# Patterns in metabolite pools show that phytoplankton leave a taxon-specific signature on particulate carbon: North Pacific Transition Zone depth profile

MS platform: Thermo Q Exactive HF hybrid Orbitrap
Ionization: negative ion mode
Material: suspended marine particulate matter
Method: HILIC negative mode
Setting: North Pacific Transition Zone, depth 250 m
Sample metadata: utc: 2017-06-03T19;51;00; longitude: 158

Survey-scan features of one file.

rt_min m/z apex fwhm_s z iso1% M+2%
18.91 96.008 9.5e4 6 - - -
18.92 92.959 1.4e5 5 - - -
18.94 206.952 2.4e5 22 - - -
18.95 256.947 1.7e5 62 - - -
19.00 226.054 1.2e5 20 - - -
19.01 127.896 2.1e5 86 - - -
19.04 157.051 1.8e5 18 - - -
19.04 88.003 1.1e5 6 - - -
19.06 60.957 3.0e5 12 - - -
19.06 61.008 2.9e5 12 - - -
19.06 92.959 1.4e5 7 - - -
19.08 60.979 1.8e5 21 - - -
19.08 74.024 1.4e5 24 - - -
19.08 171.138 1.1e5 18 - - -
19.09 348.870 2.3e5 23 - - -
19.11 60.980 2.0e5 14 - - -
19.14 60.976 1.8e5 9 - - -
19.15 60.974 2.0e5 51 - - -
19.17 107.024 1.9e5 4 - - -
19.18 158.008 1.0e5 6 - - -
19.20 61.008 2.2e5 7 - - -
19.23 88.003 1.4e5 4 - - -
19.23 138.019 1.1e5 6 - - -
19.26 61.002 3.3e5 11 - - -
19.28 190.975 3.8e5 213 - - -
19.28 64.000 1.2e5 6 - - -
19.32 148.051 3.9e5 6 - - -
19.32 92.024 3.7e5 9 - - -
19.32 131.036 2.4e5 13 - - -
19.32 110.035 2.2e5 21 - - -
19.32 130.040 1.7e5 7 - - -
19.34 171.067 1.9e5 6 - - -
19.35 132.867 1.4e5 13 - - -
19.35 216.830 1.1e5 8 - - -
19.37 74.024 1.6e5 9 - - -
19.38 238.892 4.2e5 11 - - -
19.38 116.906 1.1e5 7 - - -
19.41 92.959 1.5e5 14 - - -
19.41 118.941 1.4e5 13 - - -
19.43 122.035 3.3e5 25 - - -
